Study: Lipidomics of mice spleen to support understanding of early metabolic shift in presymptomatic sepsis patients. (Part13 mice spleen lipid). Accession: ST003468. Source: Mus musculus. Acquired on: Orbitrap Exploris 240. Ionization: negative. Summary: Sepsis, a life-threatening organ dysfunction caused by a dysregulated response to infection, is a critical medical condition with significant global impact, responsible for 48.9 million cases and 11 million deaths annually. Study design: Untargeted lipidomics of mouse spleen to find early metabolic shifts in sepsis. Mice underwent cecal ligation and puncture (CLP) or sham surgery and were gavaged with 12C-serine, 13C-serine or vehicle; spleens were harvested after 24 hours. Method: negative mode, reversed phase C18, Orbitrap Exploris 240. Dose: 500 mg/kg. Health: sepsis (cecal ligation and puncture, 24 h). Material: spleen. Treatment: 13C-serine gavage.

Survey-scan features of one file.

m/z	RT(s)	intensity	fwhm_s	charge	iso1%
1124.187	121	6.0e6	5	1	98
241.056	121	4.2e6	5	-	-
1162.162	121	4.0e6	5	1	76
202.079	121	3.7e6	5	1	12
1141.239	121	3.3e6	5	1	104
571.111	121	2.9e6	6	1	46
1160.164	121	2.7e6	5	1	108
297.047	121	2.5e6	4	1	16
225.025	121	2.2e6	5	-	-
239.060	121	3.8e7	5	-	-
223.028	121	2.3e7	5	-	-
313.078	121	1.7e7	5	1	23
581.140	121	7.6e6	4	1	54
240.059	121	5.3e6	4	1	8
480.309	121	3.0e6	5	1	27
224.027	121	2.9e6	5	1	10
680.057	123	4.9e6	8	1	53
670.028	123	8.4e6	9	1	49
454.134	128	5.2e6	3	1	22
490.111	128	2.7e6	3	1	22
206.973	129	3.0e6	16	-	-
371.066	130	1.6e6	7	1	31
667.533	130	2.0e7	4	1	39
666.536	130	4.4e6	3	-	-
445.238	131	4.1e6	7	1	23
567.088	134	3.4e7	3	1	49
521.082	134	1.0e7	3	1	45
454.134	134	4.3e6	5	1	19
490.111	134	2.4e6	4	1	19
557.059	134	2.3e6	3	1	49
299.026	134	2.0e6	4	-	-
635.075	135	2.3e6	3	1	50
671.099	136	5.0e6	4	1	59
596.009	140	9.7e6	7	1	51
577.085	141	2.6e7	6	1	46
585.981	141	1.2e7	5	1	47
575.109	141	4.1e6	7	1	46
461.116	142	2.0e8	5	1	42
507.121	142	9.8e7	5	1	43
497.093	142	1.6e7	5	1	44
202.079	142	6.2e6	5	1	14
923.238	142	5.1e6	4	1	78
465.110	142	4.8e6	5	1	23
977.151	142	4.4e6	4	1	77
976.150	142	4.2e6	4	-	-
589.975	142	3.8e6	5	1	38
203.087	142	2.0e6	5	-	-
389.076	142	1.9e6	7	1	33
524.112	142	1.7e6	5	1	39
501.087	142	1.7e6	5	1	32
606.038	143	2.8e6	7	1	42
599.007	143	2.3e6	7	1	57
623.090	145	5.7e6	4	1	42
671.099	145	2.9e6	3	1	65
717.105	145	1.6e6	4	1	61
631.986	146	2.1e6	4	1	46
642.015	146	1.9e6	4	1	50
651.104	147	1.6e6	5	1	63
206.973	161	4.1e6	27	1	5
734.018	174	5.8e6	9	1	58
744.047	174	5.7e6	9	-	-
738.013	174	2.6e6	9	1	46
725.122	175	2.4e7	9	1	54
1310.201	175	3.5e6	7	1	78
754.076	175	3.2e6	8	1	57
1309.202	175	2.6e6	7	-	-
1272.225	175	3.6e6	7	1	119
313.078	176	9.1e7	4	1	23
655.159	176	4.4e7	4	1	58
239.060	176	1.6e7	5	-	-
223.028	176	8.0e6	5	-	-
387.097	176	7.1e6	4	1	31
297.047	176	7.0e6	5	-	-
645.130	176	5.7e6	7	1	58
202.079	176	4.4e6	7	1	12
240.059	176	2.3e6	5	1	10
681.156	176	2.2e6	5	1	55
1289.277	176	2.2e6	7	1	111
241.056	176	1.5e6	5	-	-
298.047	176	1.5e6	4	-	-
1308.202	177	2.1e6	7	-	-
746.045	179	4.4e6	9	1	49
745.048	179	3.3e6	9	-	-
482.166	181	2.8e6	5	1	25
595.101	182	4.6e6	4	1	55
482.166	187	3.1e6	3	1	26
595.101	187	2.7e6	3	1	51
518.142	187	1.9e6	3	1	26
223.028	188	1.8e6	8	-	-
745.118	188	1.5e6	3	1	65
393.277	189	2.5e6	3	1	25
325.184	189	2.1e6	5	1	18
723.595	190	2.0e7	3	1	44
722.598	190	4.5e6	3	-	-
473.270	190	2.5e6	6	1	25
311.169	190	2.2e6	5	1	19
671.099	191	4.2e6	5	1	59
582.141	191	2.9e6	8	-	-
641.107	192	6.1e6	4	1	59
482.166	192	4.1e6	3	1	25
518.142	192	2.9e6	3	1	26
206.973	192	2.0e6	16	1	6
373.045	192	1.8e6	9	1	28
725.125	194	5.9e6	4	1	58
581.140	194	5.8e6	8	-	-
665.136	194	1.7e6	3	1	53
674.128	194	1.5e6	3	1	54
521.083	195	1.8e7	4	1	48
611.133	195	6.3e6	4	1	62
647.109	195	4.6e6	4	1	57
700.020	195	2.3e6	4	1	61
681.096	195	2.2e6	3	1	68
657.138	195	2.1e6	4	1	59
583.139	195	2.0e6	8	-	-
202.079	196	2.7e6	5	1	13
445.084	196	8.0e7	4	1	42
651.103	196	2.0e7	4	1	51
535.135	196	7.8e6	4	1	55
571.111	196	6.9e6	4	1	44
449.079	196	2.0e6	4	1	21
670.028	197	1.4e7	5	1	50
659.999	197	7.5e6	5	1	53
680.057	197	5.6e6	5	1	55
663.995	197	3.0e6	5	1	36
725.125	207	9.4e6	5	1	59
746.025	207	9.1e6	5	1	57
521.082	208	3.8e7	4	1	48
727.098	208	1.2e7	4	1	59
611.132	208	1.1e7	3	1	55
735.996	208	7.4e6	4	1	57
647.109	208	4.6e6	4	1	54
756.054	208	3.3e6	5	1	60
674.128	208	3.1e6	4	1	68
202.079	208	2.6e6	4	1	12
657.138	208	2.6e6	3	1	58
567.088	208	2.3e6	3	1	53
671.098	208	2.1e6	3	1	55
1276.184	208	2.0e6	3	1	114
803.139	223	1.6e6	8	1	44
1437.316	224	1.9e6	6	1	133
719.149	225	1.0e7	5	1	66
240.059	225	6.0e6	4	1	8
241.056	225	4.7e6	4	-	-
755.174	225	3.8e6	5	1	64
1420.264	225	2.5e6	5	1	126
828.095	225	2.3e6	8	1	75
865.502	225	2.1e6	5	1	62
225.025	225	2.0e6	4	-	-
746.167	225	1.5e6	5	1	52
729.177	225	1.4e8	4	1	67
313.078	225	6.9e7	4	1	22
239.060	225	4.6e7	4	-	-
387.097	225	3.1e7	4	1	33
223.028	225	1.8e7	4	-	-
202.079	225	6.8e6	4	1	15
297.047	225	5.6e6	4	-	-
224.027	225	2.1e6	4	-	-
203.087	225	1.9e6	4	-	-
799.141	226	1.5e7	8	1	67
447.064	226	2.6e6	5	1	38
1456.239	226	1.8e6	6	1	136
519.103	227	1.2e7	5	1	49
808.037	229	5.4e6	12	1	62
818.065	229	4.4e6	10	1	71
725.121	229	1.5e6	4	1	71
755.115	233	1.7e6	3	1	68
774.039	233	1.6e6	3	1	66
595.101	234	4.7e6	5	1	55
206.973	235	2.6e6	35	1	5
715.125	237	2.7e6	5	1	64
595.101	242	2.6e7	4	1	55
803.104	242	1.9e6	4	1	71
641.107	242	1.8e6	4	1	55
731.066	242	1.6e6	4	1	70
721.127	243	1.9e6	5	1	69
817.502	244	2.6e6	5	1	56
655.159	244	1.5e6	6	1	55
818.065	248	2.2e6	5	1	67
739.156	250	4.3e6	5	1	60
748.052	250	2.7e6	4	1	58
758.080	250	2.1e6	5	1	55
793.502	257	1.7e6	5	1	50
914.009	263	2.5e6	7	1	74
916.007	263	2.9e6	7	1	63
905.113	263	2.3e6	7	1	74
803.105	265	1.5e6	6	1	77
743.139	265	2.3e7	6	1	69
831.113	265	2.1e6	8	1	70
850.037	265	1.9e6	9	1	78
202.079	265	1.7e6	10	1	11
671.099	266	6.7e6	8	1	65
769.502	266	1.9e6	5	1	44
784.050	267	1.5e6	5	1	58
755.096	267	9.8e6	5	1	61
774.021	267	4.5e6	5	1	56
727.102	267	1.9e6	5	1	48
755.961	267	1.9e6	6	1	48
763.992	268	5.6e6	6	1	62
753.964	268	1.5e6	6	1	53
874.160	284	9.1e6	10	1	85
903.115	284	1.7e6	10	-	-
241.056	286	1.3e7	5	-	-
225.025	286	4.9e6	5	-	-
829.193	286	3.5e6	5	1	75
203.087	286	2.5e6	5	-	-
297.047	286	2.3e6	5	-	-
821.186	286	2.1e6	6	1	62
803.196	286	1.7e8	5	1	76
239.060	286	1.3e8	5	-	-
223.028	286	4.8e7	5	-	-
313.078	286	2.3e7	5	1	20
240.058	286	1.8e7	5	1	9
387.097	286	1.5e7	5	1	34
793.167	286	1.1e7	6	1	72
202.079	286	9.0e6	5	1	8
224.027	286	5.7e6	5	1	13
820.186	286	2.1e6	7	-	-
873.159	287	1.3e7	10	-	-
876.158	288	4.0e6	10	1	46
902.113	288	1.9e6	10	-	-
892.084	290	4.1e6	12	1	76
884.053	291	5.5e6	13	1	66
882.055	291	4.5e6	14	1	82
819.517	292	1.7e6	6	1	55
789.144	296	2.4e7	5	1	72
671.099	296	1.5e7	5	1	62
743.139	296	1.5e7	5	1	65
905.113	296	4.9e6	5	1	72
916.006	296	4.7e6	5	1	60
914.009	296	3.7e6	5	1	76
905.978	296	1.5e6	5	1	68
779.115	296	1.5e6	5	1	66
924.037	297	1.9e6	6	1	91
714.054	309	4.8e6	7	1	57
704.025	309	3.2e6	7	-	-
706.023	309	3.1e6	7	1	50
695.130	310	6.7e6	7	1	54
789.144	311	2.3e6	5	1	68
724.083	311	2.2e6	5	1	58
705.026	311	1.8e6	7	-	-
717.052	311	1.5e6	7	-	-
868.003	318	6.3e6	6	1	83
743.139	318	8.7e7	5	1	72
779.115	318	1.0e7	5	1	60
878.032	318	9.4e6	7	1	67
859.106	318	8.3e6	6	1	70
870.001	318	7.8e6	6	1	62
806.134	318	7.8e6	6	1	66
202.079	318	3.9e6	5	1	12
857.131	319	7.6e6	7	1	80
888.061	319	2.6e6	6	1	61
789.144	319	2.3e6	5	1	74
771.517	321	2.1e6	6	1	50
898.559	324	1.5e6	7	1	60
813.174	326	5.3e6	6	1	65
893.155	326	4.2e6	5	1	85
822.070	327	3.9e6	6	1	61
832.099	327	2.5e6	6	1	62
814.040	327	2.0e6	5	1	54
857.518	332	3.4e6	5	1	54
743.139	333	1.7e7	5	1	70
878.032	333	6.8e6	6	1	71
859.105	333	6.4e6	6	1	69
857.131	333	3.0e6	5	1	76
888.061	333	2.5e6	5	1	65
779.115	333	2.3e6	5	1	68
806.135	333	1.8e6	5	1	77
870.001	334	3.9e6	5	1	62
868.003	334	3.4e6	6	1	71
1009.127	341	1.5e6	7	1	80
883.533	342	2.5e6	7	1	58
206.973	345	2.1e6	47	-	-
743.139	345	1.9e6	5	1	73
782.497	345	1.8e6	6	1	50
829.115	345	1.7e6	6	1	59
1009.126	350	2.6e6	7	1	83
1028.049	350	2.5e6	6	1	86
1007.148	350	1.6e6	8	1	85
893.155	351	7.0e6	6	1	84
803.105	351	2.4e6	7	1	76
1020.018	351	1.6e6	6	1	72
769.148	353	2.2e6	6	1	61
778.044	353	1.6e6	6	1	62
779.115	358	4.5e6	6	1	73
789.144	359	1.3e7	6	1	75
743.139	359	1.2e7	5	1	69
859.105	359	6.6e6	6	1	70
870.001	359	6.2e6	6	1	63
857.131	359	5.9e6	7	1	74
868.003	359	5.6e6	6	1	70
878.032	359	5.3e6	7	1	72
806.135	359	2.1e6	7	1	67
845.146	364	2.8e6	4	1	74
856.040	364	1.9e6	3	1	53
854.042	364	1.7e6	3	1	73
864.070	364	1.6e6	4	1	67
797.165	365	4.7e6	5	1	73
746.169	365	1.9e6	5	1	67
786.507	366	2.1e6	7	1	48
719.149	366	1.9e6	5	1	66
850.560	366	4.5e6	8	1	56
969.102	366	2.4e6	14	-	-
729.177	367	7.3e7	5	1	70
521.082	367	9.9e6	5	1	44
949.177	367	8.0e6	12	-	-
611.133	367	7.7e6	5	1	56
966.103	367	3.7e6	14	-	-
593.122	367	2.4e6	5	1	56
894.205	369	2.6e6	8	-	-
203.087	369	1.6e6	7	-	-
877.215	369	1.4e8	7	1	82
239.060	369	8.9e7	7	-	-
223.028	369	3.6e7	7	-	-
313.078	369	3.6e7	7	1	25
240.059	369	1.1e7	7	1	9
867.186	369	9.2e6	8	1	83
241.056	369	8.4e6	7	-	-
224.027	369	5.1e6	5	1	8
297.047	369	3.7e6	7	1	18
947.178	370	1.1e7	12	1	82
202.079	370	5.0e6	7	-	-
387.097	370	3.9e6	5	1	31
225.025	370	3.6e6	7	-	-
895.206	370	2.7e6	8	1	71
903.211	370	2.7e6	7	1	81
951.176	371	2.1e6	12	-	-
939.160	371	1.8e6	7	1	90
893.155	371	3.2e6	7	1	69
978.131	373	1.5e6	11	-	-
950.177	373	4.2e6	12	-	-
958.072	374	4.9e6	14	1	68
968.101	374	3.5e6	14	-	-
967.103	374	3.3e6	14	-	-
956.073	375	3.9e6	14	1	89
970.099	375	1.6e6	14	-	-
828.094	378	1.9e7	3	1	62
818.066	378	1.6e7	5	1	67
808.037	378	6.4e6	7	-	-
976.132	378	4.0e6	3	1	83
249.978	378	2.7e6	3	-	-
235.926	378	1.6e6	3	-	-
963.077	378	1.5e6	3	-	-
962.069	378	1.5e6	14	-	-
729.178	379	1.1e8	7	1	66
593.122	379	4.9e7	7	1	58
683.172	379	2.1e7	7	1	64
719.149	379	1.6e7	7	1	63
746.167	379	5.8e6	7	1	69
521.083	379	3.6e6	7	-	-
611.133	379	2.5e6	7	1	57
522.083	379	2.1e6	7	-	-
797.165	380	9.5e6	8	1	74
799.142	380	8.3e6	7	1	67
810.035	380	7.0e6	7	1	61
809.038	380	4.5e6	7	-	-
813.032	381	1.6e6	7	1	61
826.560	381	3.4e6	7	1	51
817.157	381	2.9e6	6	1	76
727.108	382	1.5e6	6	1	70
206.973	386	2.0e6	16	-	-
811.035	391	5.6e6	7	-	-
773.068	391	1.5e6	8	-	-
762.507	392	2.1e6	6	1	56
749.167	392	1.8e6	8	1	50
799.138	392	2.0e7	8	1	66
719.148	392	1.6e7	8	1	66
747.168	392	5.1e6	8	-	-
775.066	392	1.6e6	7	-	-
639.127	393	1.4e7	7	1	61
810.034	393	1.0e7	7	-	-
808.037	393	8.6e6	7	1	67
729.177	393	7.2e6	8	1	73
755.174	393	3.0e6	6	1	52
818.065	394	2.0e7	7	1	62
828.094	394	1.2e7	8	1	68
202.079	394	7.9e6	8	1	12
798.165	394	4.8e6	10	-	-
812.032	394	4.4e6	7	1	48
521.082	394	3.6e6	7	1	43
740.546	394	2.4e6	6	1	44
661.109	394	1.6e6	6	1	64
593.122	394	4.3e8	7	1	57
683.172	394	7.2e7	7	1	66
746.168	394	7.6e6	8	-	-
748.166	394	4.4e6	8	-	-
203.087	395	3.1e6	6	-	-
732.177	395	1.7e6	8	-	-
797.165	396	7.7e6	10	-	-
546.189	399	6.9e6	7	1	30
550.183	399	2.3e6	7	1	27
206.973	400	8.7e6	10	1	5
591.329	400	2.4e6	6	1	32
556.218	401	3.4e6	5	1	32
600.225	401	1.6e6	6	1	44
939.160	405	2.4e6	7	1	84
747.565	407	8.9e6	7	1	48
817.157	407	2.6e6	6	1	80
850.559	409	8.2e6	8	1	54
893.155	411	4.6e6	12	1	82
803.104	411	1.5e6	11	1	71
